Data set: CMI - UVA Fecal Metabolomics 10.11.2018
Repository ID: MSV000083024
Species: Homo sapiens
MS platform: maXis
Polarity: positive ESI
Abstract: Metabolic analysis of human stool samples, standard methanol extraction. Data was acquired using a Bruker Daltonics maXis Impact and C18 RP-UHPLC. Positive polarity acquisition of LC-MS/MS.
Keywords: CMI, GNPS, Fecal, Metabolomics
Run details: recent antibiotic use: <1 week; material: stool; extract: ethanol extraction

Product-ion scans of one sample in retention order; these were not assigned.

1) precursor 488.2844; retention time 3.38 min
mass=488.2879;height=1000
mass=485.2338;height=145
mass=427.2556;height=136
mass=362.2387;height=131
mass=336.1715;height=119
mass=331.2002;height=117
mass=326.1428;height=143
mass=317.1776;height=124
mass=316.1768;height=244
mass=309.1701;height=145
mass=297.1494;height=124
mass=263.0223;height=134
mass=233.0770;height=117
mass=215.0264;height=192
mass=211.0648;height=237
mass=193.0984;height=119
mass=191.1059;height=138
mass=190.1298;height=201
mass=172.1350;height=328
mass=97.0282;height=145
mass=89.0626;height=122
mass=80.0561;height=136

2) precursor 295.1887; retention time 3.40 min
mass=295.1903;height=1000
mass=293.2334;height=102
mass=293.1701;height=129
mass=265.0857;height=100
mass=259.2021;height=100
mass=251.1025;height=82
mass=219.1848;height=80
mass=219.1126;height=85
mass=218.1414;height=122
mass=215.0319;height=80
mass=203.0896;height=120
mass=199.0239;height=82
mass=181.0439;height=83
mass=177.1251;height=129
mass=168.9088;height=80
mass=160.9902;height=116
mass=158.0648;height=111
mass=144.0835;height=91
mass=121.1035;height=114
mass=121.0654;height=85
mass=100.1132;height=80
mass=83.0851;height=78

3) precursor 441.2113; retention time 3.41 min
mass=441.2097;height=1000
mass=439.3163;height=105
mass=439.2340;height=146
mass=421.7466;height=95
mass=368.0394;height=95
mass=363.1806;height=95
mass=354.1852;height=95
mass=306.6941;height=100
mass=293.2286;height=170
mass=261.1069;height=309
mass=213.1279;height=131
mass=179.1521;height=100
mass=175.0719;height=105
mass=165.1428;height=92
mass=161.0595;height=95
mass=148.0045;height=97
mass=147.0896;height=95
mass=121.1001;height=109
mass=113.0222;height=92
mass=107.0848;height=112
mass=100.9915;height=97
mass=83.0480;height=107

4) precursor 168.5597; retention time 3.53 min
mass=166.0533;height=118
mass=165.9984;height=29
mass=165.0421;height=25
mass=157.0570;height=30
mass=155.0365;height=64
mass=152.1459;height=18
mass=151.0295;height=29
mass=146.9923;height=45
mass=133.0162;height=58
mass=131.0062;height=39
mass=129.0221;height=53
mass=128.9831;height=41
mass=116.0081;height=32
mass=115.0067;height=121
mass=112.9920;height=202
mass=110.9621;height=41
mass=106.0495;height=46
mass=105.0338;height=1000
mass=100.9674;height=31
mass=95.0491;height=28
mass=77.0371;height=110

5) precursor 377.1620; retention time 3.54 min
mass=313.0964;height=55
mass=295.0817;height=80
mass=277.0767;height=20
mass=259.1029;height=76
mass=258.1024;height=1000
mass=237.0454;height=15
mass=215.0238;height=106
mass=206.0889;height=71
mass=197.0826;height=120
mass=197.0118;height=156
mass=191.0608;height=26
mass=189.0401;height=16
mass=186.1304;height=19
mass=179.0024;height=158
mass=173.0458;height=22
mass=163.0772;height=17
mass=160.9902;height=166
mass=147.9838;height=16
mass=137.0931;height=21
mass=133.0475;height=17
mass=117.0036;height=20
mass=105.0339;height=100

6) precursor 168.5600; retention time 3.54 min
mass=166.9995;height=33
mass=166.0610;height=47
mass=157.0540;height=145
mass=155.0866;height=35
mass=155.0402;height=33
mass=151.0318;height=42
mass=144.0420;height=40
mass=143.8972;height=41
mass=133.0159;height=44
mass=131.0050;height=52
mass=129.0707;height=33
mass=121.1028;height=50
mass=115.0052;height=38
mass=112.9895;height=50
mass=108.0879;height=47
mass=106.0348;height=57
mass=105.0329;height=1000
mass=105.0041;height=39
mass=100.9917;height=38
mass=96.9968;height=35
mass=95.0465;height=48
mass=84.9604;height=47

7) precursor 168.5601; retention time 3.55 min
mass=166.0556;height=438
mass=162.0094;height=44
mass=157.0518;height=258
mass=157.0266;height=89
mass=153.0677;height=64
mass=153.0229;height=58
mass=149.0450;height=44
mass=148.9899;height=47
mass=148.0463;height=72
mass=147.0125;height=43
mass=146.0311;height=51
mass=123.0810;height=61
mass=112.9904;height=192
mass=109.0643;height=47
mass=106.0355;height=85
mass=105.0333;height=1000
mass=104.9530;height=52
mass=95.0806;height=61
mass=88.9702;height=40
mass=86.9539;height=45
mass=82.9809;height=54
mass=77.0371;height=78

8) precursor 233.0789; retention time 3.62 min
mass=233.0768;height=1000
mass=228.9596;height=50
mass=227.1142;height=62
mass=225.0374;height=45
mass=223.0952;height=62
mass=214.0553;height=55
mass=213.9230;height=41
mass=213.2543;height=41
mass=209.0706;height=66
mass=202.0844;height=72
mass=201.0755;height=55
mass=192.9852;height=64
mass=190.1606;height=36
mass=190.0670;height=61
mass=187.0023;height=53
mass=178.0243;height=36
mass=177.1072;height=66
mass=166.0769;height=73
mass=164.9839;height=51
mass=120.9616;height=53
mass=105.0345;height=48
mass=84.9609;height=42

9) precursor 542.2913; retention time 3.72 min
mass=542.2917;height=107
mass=539.3593;height=35
mass=538.9512;height=43
mass=507.4948;height=107
mass=498.4859;height=43
mass=484.2353;height=46
mass=483.2159;height=87
mass=447.2525;height=37
mass=433.0314;height=33
mass=387.2451;height=32
mass=345.0842;height=35
mass=299.1488;height=35
mass=233.0829;height=37
mass=229.9277;height=62
mass=215.0246;height=37
mass=195.0270;height=34
mass=163.1176;height=141
mass=162.1134;height=1000
mass=139.1138;height=48
mass=137.1315;height=33
mass=120.0832;height=31
mass=83.0813;height=37

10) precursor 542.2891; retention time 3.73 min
mass=539.3371;height=53
mass=507.4954;height=134
mass=507.0233;height=56
mass=498.4830;height=122
mass=483.2053;height=50
mass=469.1464;height=57
mass=453.9456;height=82
mass=451.9972;height=73
mass=451.4906;height=120
mass=443.4818;height=59
mass=341.1507;height=64
mass=287.0924;height=49
mass=251.1689;height=55
mass=233.0797;height=58
mass=217.0309;height=48
mass=199.0971;height=84
mass=181.0025;height=55
mass=163.1142;height=70
mass=162.1130;height=1000
mass=144.0844;height=56
mass=143.0866;height=48
mass=85.0288;height=64

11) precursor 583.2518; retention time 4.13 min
mass=581.3675;height=54
mass=581.2999;height=60
mass=567.3828;height=71
mass=514.3236;height=42
mass=338.1110;height=117
mass=337.2360;height=58
mass=337.1927;height=88
mass=337.1069;height=1000
mass=299.9937;height=52
mass=269.1348;height=42
mass=267.1580;height=51
mass=252.1229;height=42
mass=237.1017;height=40
mass=227.1270;height=81
mass=215.0250;height=37
mass=196.1339;height=36
mass=191.0719;height=42
mass=178.9869;height=37
mass=163.0870;height=37
mass=160.9942;height=52
mass=134.9281;height=35
mass=99.0824;height=40

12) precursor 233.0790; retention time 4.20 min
mass=233.0805;height=1000
mass=222.0677;height=32
mass=211.9823;height=83
mass=210.8838;height=49
mass=209.0517;height=59
mass=197.0124;height=57
mass=194.9680;height=40
mass=190.8713;height=61
mass=189.0780;height=55
mass=172.9534;height=95
mass=172.9072;height=71
mass=165.0064;height=77
mass=155.1090;height=79
mass=155.0928;height=77
mass=154.9321;height=59
mass=145.0126;height=45
mass=141.0457;height=61
mass=140.9664;height=87
mass=125.9825;height=53
mass=119.0685;height=71
mass=119.0474;height=73
mass=83.0507;height=55
